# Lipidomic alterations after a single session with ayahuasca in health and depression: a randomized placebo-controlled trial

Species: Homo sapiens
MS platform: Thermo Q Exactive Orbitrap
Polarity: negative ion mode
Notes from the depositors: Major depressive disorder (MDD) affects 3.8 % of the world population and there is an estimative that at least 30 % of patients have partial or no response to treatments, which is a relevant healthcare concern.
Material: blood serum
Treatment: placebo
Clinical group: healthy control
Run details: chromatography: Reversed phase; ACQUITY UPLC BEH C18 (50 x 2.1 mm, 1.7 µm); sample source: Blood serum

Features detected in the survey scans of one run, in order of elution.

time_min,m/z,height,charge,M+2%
5.69,371.1705,7.0e4,-,-
5.70,508.8129,7.6e4,-,-
5.70,417.3222,7.1e4,-,-
5.71,141.0114,2.8e5,-,-
5.71,352.9488,8.2e4,-,-
5.71,341.1962,7.0e4,-,-
5.72,271.2281,1.0e5,-,-
5.72,415.3064,1.0e5,-,-
5.72,541.3231,9.4e4,-,-
5.72,406.9361,8.4e4,-,-
5.74,387.2027,9.8e4,-,-
5.74,142.0121,8.2e4,-,-
5.74,431.2283,7.4e4,-,-
5.76,229.1444,8.7e4,-,-
5.76,127.0764,7.2e4,-,-
5.77,148.9701,2.9e5,-,-
5.77,216.9189,1.4e5,-,-
5.77,689.5572,1.2e5,-,-
5.77,465.3345,1.2e5,-,-
5.77,361.0118,8.6e4,-,-
5.77,157.0504,8.1e4,-,-
5.77,424.8561,7.9e4,-,-
5.77,146.9182,7.5e4,-,-
5.77,619.2993,7.5e4,-,-
5.78,364.9282,1.1e5,-,-
5.78,300.2625,7.7e4,-,-
5.80,451.8754,8.1e4,-,-
5.80,301.0779,8.0e4,-,-
5.80,372.8656,7.2e4,-,-
5.81,343.1759,7.7e4,-,-
5.81,319.0334,7.6e4,-,-
5.82,245.1031,7.3e4,-,-
5.83,140.9128,1.3e5,-,-
5.83,157.9941,7.6e4,-,-
5.83,117.0558,7.4e4,-,-
5.83,314.8733,7.2e4,-,-
5.84,513.3034,7.5e4,-,-
5.84,492.2460,7.2e4,-,-
5.86,190.8945,1.7e5,-,-
5.87,194.9280,1.1e5,-,-
5.88,125.9000,1.1e5,-,-
5.92,465.2726,1.3e5,-,-
5.92,225.1132,8.5e4,-,-
5.92,155.1077,8.2e4,-,-
5.93,469.3111,7.8e4,-,-
5.93,522.2390,7.4e4,-,-
5.94,547.3110,1.0e5,-,-
5.95,189.0073,7.4e4,-,-
5.95,361.0117,7.3e4,-,-
5.97,229.1078,1.1e5,-,-
5.97,169.0169,7.9e4,-,-
5.97,129.0194,7.2e4,-,-
5.98,355.9777,4.2e5,-,-
5.98,415.3064,2.7e5,-,-
5.98,428.9148,9.3e4,-,-
5.98,122.0328,9.0e4,-,-
5.98,251.1483,7.1e4,-,-
5.98,169.1233,7.0e4,-,-
5.99,229.0443,7.1e4,-,-
6.00,336.8937,1.0e5,-,-
6.00,171.0662,8.9e4,-,-
6.00,222.9764,8.4e4,-,-
6.00,172.1060,7.5e4,-,-
6.00,259.1550,7.4e4,-,-
6.00,139.0231,7.1e4,-,-
6.01,146.9708,1.4e5,-,-
6.01,171.0200,1.1e5,-,-
6.01,163.0400,9.9e4,-,-
6.01,146.9183,8.3e4,-,-
6.01,127.0764,7.3e4,-,-
6.01,539.3460,7.1e4,-,-
6.03,142.0120,8.4e4,-,-
6.03,283.1916,7.8e4,-,-
6.04,216.9851,8.5e4,-,-
6.04,153.0921,8.0e4,-,-
6.05,347.8781,8.1e4,-,-
6.05,245.1031,7.0e4,-,-
6.06,243.1601,9.4e4,-,-
6.06,327.2540,7.8e4,-,-
6.08,141.0615,1.3e5,-,-
6.08,146.9597,1.2e5,-,-
6.08,286.9509,8.5e4,-,-
6.08,345.1554,8.0e4,-,-
6.08,165.0408,7.6e4,-,-
6.09,334.8966,2.1e5,-,-
6.09,257.1031,9.2e4,-,-
6.09,490.8728,8.6e4,-,-
6.09,336.9518,7.1e4,-,-
6.11,375.1659,8.5e4,-,-
6.11,375.2025,7.5e4,-,-
6.11,229.1442,7.1e4,-,-
6.12,364.8890,4.5e5,-,-
6.12,391.3157,1.2e5,-,-
6.12,301.1655,8.6e4,-,-
6.14,465.3419,1.7e5,-,-
6.14,387.2025,1.0e5,-,-
6.15,480.3095,9.0e4,-,-
6.15,234.9286,7.4e4,-,-
6.15,287.0445,7.0e4,-,-
6.16,430.8354,9.7e4,-,-
6.16,149.0607,8.3e4,-,-
6.16,161.0455,8.1e4,-,-
6.17,176.9809,8.2e4,-,-
6.19,140.9734,1.1e5,-,-
6.19,146.9186,7.4e4,-,-
6.20,216.9164,1.4e5,-,-
6.20,406.9362,8.8e4,-,-
6.20,217.0200,7.3e4,-,-
6.21,146.9720,1.5e5,-,-
6.21,431.2281,9.0e4,-,-
6.21,173.0454,8.6e4,-,-
6.21,412.8737,7.4e4,-,-
6.21,261.1343,7.3e4,-,-
6.22,417.3222,8.2e4,-,-
6.22,604.3619,7.4e4,-,-
6.22,216.9836,7.3e4,-,-
6.24,122.0248,7.5e4,-,-
6.25,547.3113,1.0e5,-,-
6.25,113.0608,1.0e5,-,-
6.25,118.9182,9.0e4,-,-
6.27,141.0115,2.6e5,-,-
6.27,619.3000,1.1e5,-,-
6.27,233.9786,1.1e5,-,-
6.27,508.3564,7.6e4,-,-
6.27,424.8562,7.2e4,-,-
6.28,141.0615,1.3e5,-,-
6.28,168.0302,9.7e4,-,-
6.28,391.3055,8.6e4,-,-
6.28,129.0194,7.3e4,-,-
6.30,259.1189,9.7e4,-,-
6.30,280.2361,9.7e4,-,-
6.30,329.1603,8.6e4,-,-
6.31,361.0119,1.1e5,-,-
6.32,442.8664,1.3e5,-,-
6.32,146.9711,1.3e5,-,-
6.32,139.0070,9.7e4,-,-
6.32,149.0094,9.3e4,-,-
6.32,176.9809,8.7e4,-,-
6.33,125.0431,9.4e4,-,-
6.33,216.9858,7.5e4,-,-
6.33,347.1712,7.2e4,-,-
6.34,403.3063,4.2e5,-,-
6.34,141.0113,2.9e5,-,-
6.34,300.0808,9.0e4,-,-
6.34,319.0338,8.6e4,-,-
6.34,140.9862,8.0e4,-,-
6.37,469.8851,1.6e5,-,-
6.37,188.9718,8.5e4,-,-
6.37,225.1133,7.9e4,-,-
6.38,431.2285,9.2e4,-,-
6.38,249.1496,8.9e4,-,-
6.38,259.1551,8.5e4,-,-
6.38,127.9965,8.2e4,-,-
6.38,361.1868,8.0e4,-,-
6.38,227.0924,7.8e4,-,-
6.39,554.3462,4.2e5,1,-
6.39,117.0558,7.2e4,-,-
6.39,113.0244,7.0e4,-,-
6.41,217.0877,1.5e5,-,-
6.41,816.5753,8.1e4,-,-
6.41,343.1759,7.5e4,-,-
6.42,465.3419,1.6e5,-,-
6.42,241.1807,9.7e4,-,-
6.42,257.1759,7.0e4,-,-
6.43,543.2295,8.6e4,-,-
6.43,334.9927,7.6e4,-,-
6.44,316.9249,9.1e4,-,-
6.45,371.1704,8.7e4,-,-
6.45,233.9786,7.7e4,-,-
6.47,216.9178,1.4e5,-,-
6.47,217.0200,1.1e5,-,-
6.47,141.0262,7.8e4,-,-
6.48,141.0114,2.6e5,-,-
6.48,125.9000,1.0e5,-,-
6.48,412.9504,8.5e4,-,-
6.48,396.1462,7.6e4,-,-
6.49,146.9597,1.4e5,-,-
6.49,285.2071,9.0e4,-,-
6.50,345.1555,7.6e4,-,-
6.53,449.2038,8.0e4,-,-
6.54,188.8975,2.5e5,-,-
6.54,146.9597,1.3e5,-,-
6.54,141.0627,1.1e5,-,-
6.54,274.9621,8.4e4,-,-
6.54,251.1481,8.3e4,-,-
6.55,490.8729,8.6e4,-,-
6.55,428.9148,7.6e4,-,-
6.55,116.0798,7.2e4,-,-
6.57,127.0764,8.0e4,-,-
6.57,225.1133,7.7e4,-,-
6.57,424.8562,7.4e4,-,-
6.58,469.3113,1.1e5,-,-
6.58,217.1080,8.4e4,-,-
6.59,255.1237,7.6e4,-,-
6.59,175.0975,7.4e4,-,-
6.59,403.1971,7.3e4,-,-
6.60,209.0043,9.4e4,-,-
6.60,300.0807,9.0e4,-,-
6.60,206.9804,7.0e4,-,-
6.62,142.9097,9.9e4,-,-
6.62,352.9486,7.9e4,-,-
6.62,294.1792,7.4e4,-,-
6.63,572.8044,8.9e4,-,-
6.63,580.3619,8.8e4,-,-
6.63,163.0765,7.9e4,-,-
6.63,140.9862,7.9e4,-,-
6.63,543.2299,7.8e4,-,-
6.63,396.1462,7.7e4,-,-
6.64,290.9059,7.5e4,-,-
6.65,219.9990,9.2e4,-,-
6.65,189.0073,8.1e4,-,-
6.66,301.1655,8.0e4,-,-
6.68,147.0133,7.4e4,-,-
6.68,229.1443,7.2e4,-,-
6.69,311.2956,9.8e4,-,-
6.69,259.1188,7.3e4,-,-
6.71,141.0112,2.5e5,-,-
6.71,141.0626,1.2e5,-,-
6.71,217.0901,1.1e5,-,-
6.71,216.9201,1.0e5,-,-
6.71,229.0447,8.2e4,-,-
6.72,146.9596,1.3e5,-,-
6.72,356.9769,9.7e4,-,-
6.72,539.3463,7.1e4,-,-
6.74,391.3155,1.0e5,-,-
6.74,136.8630,8.2e4,-,-
6.74,283.1915,8.0e4,-,-
6.74,301.1293,7.4e4,-,-
6.75,163.0400,9.1e4,-,-
6.75,127.9965,7.2e4,-,-
6.75,227.0924,7.1e4,-,-
6.76,155.1077,9.0e4,-,-
6.76,492.2464,8.9e4,-,-
6.77,345.1554,8.3e4,-,-
6.79,359.1710,1.1e5,-,-
6.79,171.0663,1.0e5,-,-
6.80,243.1601,1.0e5,-,-
6.80,333.1553,7.0e4,-,-
6.81,229.1078,9.3e4,-,-
6.81,391.3054,7.1e4,-,-
6.82,216.9888,1.5e5,-,-
6.82,369.3010,8.6e4,-,-
6.84,188.9717,8.6e4,-,-
6.84,418.9127,7.9e4,-,-
6.84,146.9184,7.3e4,-,-
6.85,318.0366,1.3e5,-,-
6.85,168.0301,9.2e4,-,-
6.85,376.8913,7.2e4,-,-
6.86,121.9441,4.3e5,-,-
6.86,325.3111,7.6e4,-,-
6.87,173.0454,9.7e4,-,-
6.88,465.3418,1.9e5,-,-
6.88,217.0883,1.4e5,-,-
6.88,372.8655,9.2e4,-,-
6.88,407.2826,8.0e4,-,-
6.88,508.8129,7.3e4,-,-
6.90,146.9596,1.3e5,-,-
6.90,389.1820,8.5e4,-,-
6.90,185.0277,8.4e4,-,-
6.90,216.9850,7.8e4,-,-
6.91,141.0114,2.6e5,-,-
6.91,131.0713,1.0e5,-,-
6.92,130.9922,1.7e5,-,-
6.92,165.0407,8.5e4,-,-
6.92,290.9059,8.5e4,-,-
6.92,209.0042,8.1e4,-,-
6.92,225.1133,7.1e4,-,-
6.93,267.2330,1.1e5,-,-
6.93,543.2296,9.4e4,-,-
6.93,336.9520,7.5e4,-,-
6.93,316.9249,7.1e4,-,-
6.95,373.8974,2.0e5,-,-
6.95,189.0072,7.1e4,-,-
6.96,423.3842,9.5e4,-,-
6.96,843.5947,7.6e4,-,-
6.97,469.3117,9.4e4,-,-
6.97,490.8727,9.2e4,-,-
6.97,234.9287,8.2e4,-,-
6.97,217.1080,7.4e4,-,-
6.98,343.1760,8.2e4,-,-
6.98,169.0169,8.2e4,-,-
6.98,123.0564,7.8e4,-,-
7.01,257.2395,8.3e4,-,-
7.02,216.9889,1.3e5,-,-
7.02,149.0607,8.5e4,-,-
7.02,522.2386,8.4e4,-,-
7.02,530.3013,7.0e4,-,-
7.03,712.3353,8.2e4,-,-
7.03,286.9508,7.0e4,-,-
7.04,480.3094,9.1e4,-,-
7.04,233.9786,8.0e4,-,-
7.06,393.9047,1.3e5,-,-
7.06,125.0431,1.0e5,-,-
7.06,345.1555,8.2e4,-,-
7.06,347.8782,7.6e4,-,-
7.07,355.0105,1.0e5,-,-
7.07,391.3056,7.3e4,-,-
7.07,139.0070,7.2e4,-,-
7.08,636.3491,2.2e5,-,-
7.08,331.1763,8.1e4,-,-
7.09,243.1601,1.0e5,-,-
7.09,118.9182,8.0e4,-,-
7.09,214.1895,7.7e4,-,-
7.11,393.2779,3.2e5,1,28
7.11,146.9598,1.2e5,-,-
7.11,140.9725,1.2e5,-,-
7.11,273.1344,1.0e5,-,-
7.11,129.0193,8.9e4,-,-
7.11,389.0766,7.8e4,-,-
7.12,403.3063,1.5e5,-,-
7.12,301.0105,1.0e5,-,-
7.13,141.0113,2.8e5,-,-
7.13,259.1552,8.2e4,-,-
7.13,231.0873,7.2e4,-,-
7.14,147.9700,9.3e4,-,-
7.14,118.0411,9.2e4,-,-
7.16,146.9721,1.5e5,-,-
7.16,178.9631,1.0e5,-,-
7.16,171.0663,8.1e4,-,-
7.16,253.1443,7.8e4,-,-
7.16,259.1186,7.1e4,-,-
7.18,256.9193,1.5e5,-,-
7.18,513.3035,8.1e4,-,-
7.19,125.9001,1.0e5,-,-
7.19,424.8565,8.6e4,-,-
7.19,285.2072,7.5e4,-,-
7.19,136.8630,7.4e4,-,-
7.20,465.3346,1.3e5,-,-
7.20,361.0120,7.9e4,-,-
7.20,412.9505,7.4e4,-,-
7.20,116.0798,7.2e4,-,-
7.22,176.9809,9.4e4,-,-
7.22,249.1496,8.8e4,-,-
7.22,369.3011,7.9e4,-,-
7.22,233.9785,7.7e4,-,-
7.22,229.1443,7.6e4,-,-
7.23,313.1294,7.3e4,-,-
7.23,492.2465,7.2e4,-,-
7.24,327.2540,7.8e4,-,-
7.24,209.0043,7.6e4,-,-
7.25,251.1483,8.5e4,-,-
7.27,111.0200,7.8e4,-,-
7.27,316.9250,7.3e4,-,-
7.28,216.9179,1.3e5,-,-
7.28,140.9724,1.2e5,-,-
7.28,445.2432,7.3e4,-,-
7.29,221.0666,7.8e4,-,-
7.29,451.8751,7.6e4,-,-
7.29,141.0261,7.1e4,-,-
7.30,479.3229,1.0e5,-,-
7.30,230.0280,9.4e4,-,-
7.30,569.2224,8.4e4,-,-
7.30,543.2297,7.7e4,-,-
7.31,581.3651,2.6e5,-,-
7.31,146.9598,1.4e5,-,-
7.31,246.9941,9.3e4,-,-
7.31,522.2390,9.2e4,-,-
7.31,157.0355,7.7e4,-,-
7.31,301.0778,7.1e4,-,-
7.33,141.0625,1.3e5,-,-
7.33,410.1625,9.3e4,-,-
7.33,356.9769,7.9e4,-,-
7.33,182.9886,7.3e4,-,-
7.34,412.8956,1.4e5,-,-
7.34,241.1808,8.5e4,-,-
7.34,227.0924,7.7e4,-,-
7.34,225.1497,7.7e4,-,-
7.38,300.2625,9.2e4,-,-
7.38,406.9361,9.0e4,-,-
7.38,146.9186,7.9e4,-,-
7.38,257.2396,7.2e4,-,-
7.39,237.9504,1.1e5,-,-
7.39,255.9605,9.2e4,-,-
7.39,347.8783,8.3e4,-,-
7.39,539.3454,7.8e4,-,-
7.40,689.5572,8.7e4,-,-
7.41,275.0262,1.0e5,-,-
7.43,219.9991,8.6e4,-,-
7.43,136.8630,8.1e4,-,-
7.44,201.0768,1.3e5,-,-
7.44,100.9336,8.5e4,-,-
7.44,223.0283,7.3e4,-,-
7.44,206.9804,7.0e4,-,-
7.45,252.9786,2.0e5,-,-
7.45,508.3562,1.2e5,-,-
7.46,134.8652,1.6e5,-,-
7.46,125.9000,1.2e5,-,-
7.46,641.5727,1.0e5,-,-
7.46,400.3066,9.5e4,-,-
7.46,298.1564,7.6e4,-,-
7.47,380.0325,4.6e5,-,-
7.47,490.2500,2.8e5,-,-
7.47,513.3025,2.5e5,-,-
7.47,445.2565,2.0e5,-,-
7.47,417.5483,1.9e5,-,-
7.47,282.9712,1.5e5,-,-
7.47,104.3320,1.1e5,-,-
7.47,118.9182,1.0e5,-,-
7.47,172.1061,8.3e4,-,-
7.47,140.9862,7.4e4,-,-
